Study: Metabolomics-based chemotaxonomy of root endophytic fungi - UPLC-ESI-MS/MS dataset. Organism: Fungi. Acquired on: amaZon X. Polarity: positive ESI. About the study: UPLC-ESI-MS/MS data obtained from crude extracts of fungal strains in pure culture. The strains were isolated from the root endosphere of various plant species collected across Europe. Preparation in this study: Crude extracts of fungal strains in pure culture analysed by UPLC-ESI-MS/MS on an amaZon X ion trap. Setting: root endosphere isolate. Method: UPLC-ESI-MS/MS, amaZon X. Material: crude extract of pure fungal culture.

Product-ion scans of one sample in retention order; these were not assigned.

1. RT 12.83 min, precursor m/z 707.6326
Major (above 10% of base peak): 295.077, 377.108, 399.168, 405.143, 417.152, 435.116, 453.127, 631.416, 671.581, 689.453
Minor (below 10%): 249.052, 265.078, 269.074, 277.051, 359.112, 436.173, 687.406, 688.720

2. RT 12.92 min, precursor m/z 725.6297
Major (above 10% of base peak): 405.198, 417.151, 435.115, 453.132, 707.487
Minor (below 10%): 251.065, 303.033, 377.132, 393.077, 399.170, 409.122, 423.171, 436.150, 454.152, 689.571, 695.441, 706.253, 707.183

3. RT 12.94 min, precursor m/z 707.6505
Major (above 10% of base peak): 377.162, 399.148, 405.139, 417.142, 435.125, 453.185, 689.092, 689.480, 705.541
Minor (below 10%): 249.003, 269.055, 277.057, 295.068, 631.401, 669.438, 671.461, 687.393, 688.724

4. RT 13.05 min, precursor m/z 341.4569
Major (above 10% of base peak): 107.071, 109.093, 110.066, 111.086, 121.161, 123.010, 137.022, 146.116, 151.050, 155.132, 166.990, 179.017, 187.087, 201.070, 207.125, 248.929, 266.921, 285.168

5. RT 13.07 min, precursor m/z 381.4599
Major (above 10% of base peak): 161.053, 187.084, 193.240, 199.147, 217.959, 221.053, 225.053, 239.991, 245.177, 269.084, 321.053, 325.178, 325.959, 328.147, 361.176, 362.965, 363.149, 364.072

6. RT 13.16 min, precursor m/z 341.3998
Major (above 10% of base peak): 107.084, 123.078, 135.178, 150.959, 155.114, 165.022, 187.178, 200.995, 211.178, 224.272, 246.990, 249.147, 250.060, 295.139, 324.272
Minor (below 10%): 255.105, 323.198

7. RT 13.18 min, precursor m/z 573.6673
Major (above 10% of base peak): 286.992, 296.178, 313.003, 317.004, 349.016, 357.169, 393.066, 415.970, 431.071, 487.162, 488.169, 492.158, 513.253, 535.211, 543.264, 553.287, 554.271, 571.554

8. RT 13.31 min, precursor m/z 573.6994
Major (above 10% of base peak): 291.071, 335.084, 363.167, 474.309, 485.195, 490.958, 509.151, 511.208, 513.324, 515.998, 528.191, 536.301, 538.735, 541.233, 553.242, 554.265, 554.705, 556.402

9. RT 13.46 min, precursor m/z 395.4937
Major (above 10% of base peak): 198.999, 210.990, 215.053, 251.026, 252.063, 253.075, 269.086, 270.026, 293.008, 294.178, 307.046, 311.073, 321.150, 325.010, 326.204, 335.147, 377.072, 378.088

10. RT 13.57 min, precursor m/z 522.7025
Major (above 10% of base peak): 270.182, 298.231, 299.187
Minor (below 10%): 268.192, 271.135, 272.272, 283.061, 337.113, 400.147, 460.212, 461.139, 463.236, 479.266, 486.996, 502.245, 504.271, 505.129, 520.407

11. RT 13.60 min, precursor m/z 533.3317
Major (above 10% of base peak): 303.034, 369.225, 371.159, 372.118, 373.139, 415.150, 416.051, 431.114, 432.127, 449.050, 473.247, 475.193
Minor (below 10%): 275.021, 345.023, 450.110, 471.291, 515.260, 531.318

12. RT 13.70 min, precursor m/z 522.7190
Major (above 10% of base peak): 270.226, 271.152, 283.178, 298.288, 299.209, 312.148, 339.209, 366.241, 391.188, 443.196, 463.259, 487.178, 490.241, 504.106, 505.291
Minor (below 10%): 449.260, 476.061, 479.959

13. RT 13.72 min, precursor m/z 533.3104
Major (above 10% of base peak): 367.051, 369.168, 369.949, 372.101, 431.110, 449.028, 450.030, 451.113, 515.115
Minor (below 10%): 275.022, 348.912, 415.162, 448.519, 465.129, 513.255, 514.127, 516.201, 531.324

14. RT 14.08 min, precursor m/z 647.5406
Major (above 10% of base peak): 419.001, 513.212, 645.454
Minor (below 10%): 262.933, 331.012, 333.105, 364.077, 485.209, 519.146, 563.110, 563.324, 564.339, 567.304, 587.235, 599.483, 601.360, 627.413, 628.420

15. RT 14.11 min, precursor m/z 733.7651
Major (above 10% of base peak): 481.136, 525.210, 615.443, 651.408, 671.444, 672.284, 672.499, 689.536, 698.424, 712.476, 713.273, 713.536, 714.411, 727.501, 728.632, 729.526, 730.484, 731.541

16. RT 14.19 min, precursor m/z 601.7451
Major (above 10% of base peak): 564.466, 582.466, 583.257, 583.549, 584.671
Minor (below 10%): 278.919, 341.147, 346.810, 349.960, 373.000, 513.466, 516.243, 541.223, 557.458, 565.217, 574.147, 582.058, 584.440

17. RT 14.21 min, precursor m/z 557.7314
Major (above 10% of base peak): 535.335, 536.300, 537.331, 538.350
Minor (below 10%): 168.999, 170.959, 246.962, 297.116, 299.054, 300.990, 431.071, 498.366, 513.323, 537.933, 550.559, 551.551, 552.339, 555.511

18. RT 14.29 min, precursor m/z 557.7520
Major (above 10% of base peak): 256.942, 309.039, 311.022, 328.942, 371.066, 390.990, 428.180, 432.042, 469.242, 497.277, 498.441, 501.020, 526.275, 538.022, 538.333, 539.362, 540.393, 555.214

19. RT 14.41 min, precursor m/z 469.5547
Major (above 10% of base peak): 175.051, 186.913, 230.084, 248.962, 256.897, 267.066, 296.991, 312.256, 355.145, 368.271, 377.397, 384.835, 386.084, 388.865, 422.304, 450.204, 451.096, 452.157

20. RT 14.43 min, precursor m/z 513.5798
Major (above 10% of base peak): 228.978, 327.073, 387.887, 389.894, 400.193, 401.141, 405.772, 409.335, 425.154, 429.116, 431.159, 443.144, 457.280, 470.746, 471.267, 489.938, 494.075, 495.227

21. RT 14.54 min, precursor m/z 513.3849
Major (above 10% of base peak): 259.006, 273.110, 346.082, 375.910, 387.916, 389.926, 390.803, 391.712, 395.205, 397.022, 401.101, 431.208, 431.431, 435.132, 439.161, 443.079, 445.181, 495.156

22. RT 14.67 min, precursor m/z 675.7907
Major (above 10% of base peak): 376.922, 388.988, 390.065, 418.991, 459.135, 505.109, 512.088, 515.392, 541.229, 545.296, 576.277, 591.356, 593.447, 594.123, 637.322, 641.348, 645.382, 673.635

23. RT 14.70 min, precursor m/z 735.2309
Major (above 10% of base peak): 385.109, 386.158, 501.221, 502.218, 517.179, 519.223, 520.227, 653.000, 653.360, 654.270, 732.514
Minor (below 10%): 456.193, 533.188, 605.273, 655.265, 689.290, 715.455, 716.404

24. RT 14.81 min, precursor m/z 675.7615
Major (above 10% of base peak): 262.948, 418.988, 419.974, 541.275, 542.293, 671.498
Minor (below 10%): 285.078, 389.048, 512.097, 544.274, 590.137, 653.357, 654.403, 655.397, 658.443, 669.391, 670.461, 673.628

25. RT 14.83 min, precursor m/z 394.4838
Major (above 10% of base peak): 134.042, 268.001, 282.104, 322.071, 323.073
Minor (below 10%): 134.966, 146.084, 161.022, 250.983, 269.125, 269.991, 297.022, 308.018, 324.218, 332.277, 334.976, 367.335, 377.021

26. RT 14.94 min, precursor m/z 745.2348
Major (above 10% of base peak): 607.365, 663.431, 664.410
Minor (below 10%): 551.238, 608.126, 608.424, 609.184, 609.425, 610.341, 665.433, 665.649, 666.333, 675.349, 697.273

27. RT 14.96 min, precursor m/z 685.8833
Major (above 10% of base peak): 330.991, 339.393, 416.116, 429.068, 431.201, 433.138, 481.303, 556.303, 598.228, 603.147, 626.252, 636.399, 637.366, 665.514, 667.508, 678.366, 680.595, 683.317

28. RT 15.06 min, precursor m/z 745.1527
Major (above 10% of base peak): 607.308, 663.444, 664.403, 665.406
Minor (below 10%): 292.022, 329.053, 366.991, 456.366, 608.333, 609.413, 625.491, 666.391, 675.420, 676.363, 724.310, 741.436

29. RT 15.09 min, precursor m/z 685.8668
Major (above 10% of base peak): 377.091, 402.992, 447.075, 465.867, 489.146, 490.110, 515.167, 523.414, 531.240, 609.414, 621.553, 622.442, 637.301, 668.354, 668.584, 680.242, 681.550, 683.402

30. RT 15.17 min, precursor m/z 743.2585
Major (above 10% of base peak): 607.356, 608.344, 663.414, 664.397
Minor (below 10%): 290.773, 372.053, 439.116, 485.071, 551.312, 552.284, 609.303, 637.272, 662.960, 672.835, 675.357, 695.241, 699.375, 713.575

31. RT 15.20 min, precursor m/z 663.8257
Major (above 10% of base peak): 495.193, 496.078, 551.287, 552.238, 580.101, 607.315, 608.303
Minor (below 10%): 398.991, 480.991, 489.231, 535.036, 543.217, 549.229, 579.384, 580.911, 601.456, 603.328, 647.453

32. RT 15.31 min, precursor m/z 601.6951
Major (above 10% of base peak): 349.030, 350.063, 459.221, 483.171, 599.480
Minor (below 10%): 290.987, 415.022, 437.086, 445.106, 460.246, 461.365, 471.231, 483.267, 523.146, 541.378, 545.377, 596.276, 600.045

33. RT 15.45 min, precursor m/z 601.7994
Major (above 10% of base peak): 349.005, 350.010, 459.165, 599.488
Minor (below 10%): 233.131, 321.959, 348.116, 351.067, 460.180, 461.213, 483.179, 483.311, 523.210, 540.491, 543.244, 545.308, 582.656, 597.480

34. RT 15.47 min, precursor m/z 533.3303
Major (above 10% of base peak): 253.010, 322.866, 360.179, 471.323, 515.241, 531.241
Minor (below 10%): 205.053, 210.991, 255.022, 257.959, 307.179, 375.991, 391.115, 405.018, 488.241, 490.147, 514.273, 516.239

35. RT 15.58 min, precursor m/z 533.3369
Major (above 10% of base peak): 178.897, 206.866, 214.928, 238.053, 253.043, 349.030, 363.081, 398.459, 403.075, 427.929, 450.342, 450.656, 487.147, 504.210, 515.280, 516.184, 517.365, 531.455

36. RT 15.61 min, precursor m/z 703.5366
Major (above 10% of base peak): 389.019, 418.984, 419.979, 499.178, 543.272, 569.294, 570.240, 587.616, 616.280, 619.377, 669.304, 683.540, 684.520, 685.568, 686.467, 687.452, 689.366, 701.627

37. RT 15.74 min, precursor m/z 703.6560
Major (above 10% of base peak): 388.866, 503.023, 565.215, 569.264, 573.273, 621.438, 621.625, 622.450, 627.428, 642.472, 643.453, 647.490, 661.866, 672.555, 683.304, 684.305, 685.551, 701.468

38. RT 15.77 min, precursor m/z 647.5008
Major (above 10% of base peak): 527.336, 528.281, 567.264
Minor (below 10%): 264.893, 281.078, 309.862, 483.252, 529.281, 543.315, 565.358, 568.219, 571.456, 609.438, 610.476, 627.401, 628.498, 629.353, 645.405

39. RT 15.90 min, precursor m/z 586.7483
Major (above 10% of base peak): 334.023, 335.023, 444.209, 445.233, 530.303
Minor (below 10%): 217.996, 316.996, 317.978, 336.026, 371.140, 471.213, 472.264, 528.274, 531.334, 541.359, 567.292, 569.446, 581.371

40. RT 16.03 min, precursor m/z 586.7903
Major (above 10% of base peak): 334.033, 334.978, 371.051, 444.134, 445.222, 471.302, 530.350, 567.223
Minor (below 10%): 243.116, 264.821, 282.115, 372.147, 436.959, 466.803, 486.168, 558.397, 568.513, 569.312

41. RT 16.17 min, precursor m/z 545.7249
Major (above 10% of base peak): 247.108, 292.923, 293.941, 529.073
Minor (below 10%): 317.178, 334.741, 358.803, 397.116, 403.057, 418.241, 462.147, 463.840, 473.001, 484.094, 485.250, 490.678, 507.241, 509.366

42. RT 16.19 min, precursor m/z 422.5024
Major (above 10% of base peak): 134.076, 148.032, 336.103, 337.099
Minor (below 10%): 175.979, 209.841, 251.085, 282.897, 295.995, 307.991, 309.085, 322.100, 323.071, 334.991, 338.167, 350.132, 351.151, 378.245

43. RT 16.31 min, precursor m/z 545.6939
Major (above 10% of base peak): 184.146, 310.990, 319.053, 369.147, 405.021, 406.241, 445.085, 454.053, 461.272, 461.990, 462.991, 483.147, 504.304, 519.147, 526.154, 527.303, 529.046, 543.179

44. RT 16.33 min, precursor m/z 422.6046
Major (above 10% of base peak): 322.025, 336.093, 337.139, 350.077
Minor (below 10%): 119.998, 134.055, 148.057, 149.108, 162.001, 163.084, 296.032, 323.078, 337.933, 351.122, 352.052, 365.303, 366.172, 377.145

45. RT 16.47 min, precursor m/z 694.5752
Major (above 10% of base peak): 414.052, 442.007, 442.980, 552.306, 553.199, 572.406, 624.568, 638.434, 646.271, 666.498, 667.478, 692.347
Minor (below 10%): 271.840, 409.179, 505.214, 533.272, 573.202, 647.259

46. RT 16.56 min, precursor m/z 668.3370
Major (above 10% of base peak): 303.115, 374.959, 586.353, 587.345, 588.417, 599.441, 635.419, 648.624
Minor (below 10%): 246.022, 274.084, 418.935, 427.045, 445.022, 530.401, 621.191, 649.376, 650.213, 666.624

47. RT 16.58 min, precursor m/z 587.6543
Major (above 10% of base peak): 255.022, 281.156, 315.084, 323.085, 335.037, 335.968, 372.011, 441.335, 444.999, 453.179, 474.104, 505.141, 530.224, 531.235, 532.272, 556.397, 568.375, 569.357

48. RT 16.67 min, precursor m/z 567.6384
Major (above 10% of base peak): 279.165, 299.944, 309.177, 311.116, 312.022, 413.053, 465.022, 486.967, 506.397, 507.306, 509.240, 534.243, 536.053, 547.180, 547.498, 549.428, 550.294, 565.460

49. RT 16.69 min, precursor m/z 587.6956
Major (above 10% of base peak): 232.053, 268.959, 281.125, 299.116, 311.272, 328.053, 332.053, 335.011, 370.950, 470.813, 474.217, 504.991, 530.340, 532.209, 539.066, 569.361, 571.179, 585.147

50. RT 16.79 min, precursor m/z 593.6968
Major (above 10% of base peak): 190.116, 237.991, 311.022, 313.053, 339.024, 339.259, 359.052, 385.043, 432.928, 455.959, 509.215, 512.011, 521.267, 546.311, 548.332, 549.429, 574.238, 576.380

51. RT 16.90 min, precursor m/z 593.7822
Major (above 10% of base peak): 198.029, 226.934, 237.209, 244.990, 256.897, 282.896, 339.034, 340.991, 357.053, 509.224, 509.431, 512.051, 517.328, 527.304, 531.241, 536.022, 574.022, 591.287

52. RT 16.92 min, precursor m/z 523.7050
Major (above 10% of base peak): 226.932, 268.858, 270.148, 272.079, 283.117, 322.992, 339.991, 440.013, 440.897, 441.114, 443.022, 463.003, 477.743, 478.092, 503.344, 505.346, 506.329, 507.178

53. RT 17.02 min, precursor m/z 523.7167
Major (above 10% of base peak): 200.803, 221.869, 228.272, 289.928, 305.959, 338.740, 379.959, 439.938, 440.989, 442.951, 445.178, 447.835, 455.146, 461.179, 462.179, 505.262, 506.184, 506.619

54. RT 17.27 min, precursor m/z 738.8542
Major (above 10% of base peak): 259.102, 276.090, 300.128, 558.464, 559.435, 560.521, 576.426, 577.448
Minor (below 10%): 277.036, 294.206, 396.182, 456.329, 561.551, 589.269, 616.347, 654.375, 656.095, 721.700

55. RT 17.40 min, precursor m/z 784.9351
Major (above 10% of base peak): 431.022, 502.167, 520.026, 599.324, 619.426, 620.272, 699.483, 700.306, 700.497, 700.986, 703.231, 725.293, 764.573, 765.942, 766.670, 766.993, 767.963, 781.617

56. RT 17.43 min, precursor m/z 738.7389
Major (above 10% of base peak): 259.141, 276.116, 558.459, 559.476, 560.453, 576.463, 694.454, 694.780, 695.118, 695.989, 715.494, 715.927
Minor (below 10%): 295.039, 481.124, 577.414, 654.629, 696.155, 712.876

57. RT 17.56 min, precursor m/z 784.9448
Major (above 10% of base peak): 447.959, 451.053, 462.991, 502.264, 599.441, 601.534, 616.959, 636.397, 643.328, 654.277, 671.116, 683.178, 703.444, 705.836, 724.537, 748.210, 764.462, 772.871

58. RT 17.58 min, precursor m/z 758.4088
Major (above 10% of base peak): 576.403, 577.460, 738.572, 739.685, 740.566
Minor (below 10%): 324.022, 410.241, 485.116, 563.178, 573.433, 576.856, 595.053, 633.772, 675.209, 714.992, 739.105, 741.963, 744.193

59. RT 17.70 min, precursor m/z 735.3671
Major (above 10% of base peak): 295.070, 421.144, 422.195, 592.193, 593.149, 632.184, 691.045, 691.671, 692.070, 692.548, 692.847, 693.111, 693.755, 694.056, 711.832, 714.695
Minor (below 10%): 694.181, 714.352

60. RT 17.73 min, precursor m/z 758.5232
Major (above 10% of base peak): 576.434, 677.291, 698.461, 715.091, 716.033, 738.587, 739.567
Minor (below 10%): 291.709, 578.580, 624.709, 665.335, 676.868, 715.588, 724.900, 735.763, 736.231, 738.119, 741.062

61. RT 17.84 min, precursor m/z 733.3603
Major (above 10% of base peak): 295.084, 421.092, 421.235, 573.161, 590.135, 591.147, 631.096, 631.510, 690.779, 691.338, 691.962
Minor (below 10%): 268.994, 438.152, 562.114, 649.550, 669.298, 670.169, 691.030

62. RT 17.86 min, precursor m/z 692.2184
Major (above 10% of base peak): 269.019, 294.998, 323.190, 403.157, 421.140, 422.133, 553.172, 562.065, 572.128, 573.102, 590.121, 591.085, 631.088, 631.526, 631.930, 649.748, 651.154, 651.983

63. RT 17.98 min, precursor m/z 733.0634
Major (above 10% of base peak): 295.022, 421.138, 438.152, 562.113, 573.106, 590.119, 591.142, 630.877, 631.125, 632.274, 650.643, 689.834, 691.251, 691.899
Minor (below 10%): 630.453, 631.637, 653.422, 672.398

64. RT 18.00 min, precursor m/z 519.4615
Major (above 10% of base peak): 266.803, 309.181, 310.996, 311.200, 324.960, 337.128, 365.235, 392.980, 393.973, 406.982, 421.214, 421.961, 425.053, 439.213, 473.209
Minor (below 10%): 306.865, 313.115, 476.116

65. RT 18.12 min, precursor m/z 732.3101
Major (above 10% of base peak): 438.177, 562.182, 590.117, 631.002
Minor (below 10%): 533.702, 534.087, 540.897, 570.231, 603.841, 612.576, 631.395, 631.789, 650.170, 650.628, 681.803, 699.990, 714.003, 714.709

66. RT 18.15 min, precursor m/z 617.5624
Major (above 10% of base peak): 533.633, 535.664, 555.302, 557.039, 561.337
Minor (below 10%): 553.741, 554.157, 554.697, 555.683, 556.177, 557.419, 557.779, 558.310, 559.049, 560.375, 561.960, 563.867, 596.867

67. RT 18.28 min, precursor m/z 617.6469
Major (above 10% of base peak): 523.022, 524.742, 533.663, 534.708, 535.396, 535.634, 536.650, 554.280, 554.915, 555.232, 556.101, 556.747, 557.851, 558.502, 559.010, 562.746, 570.708, 616.031
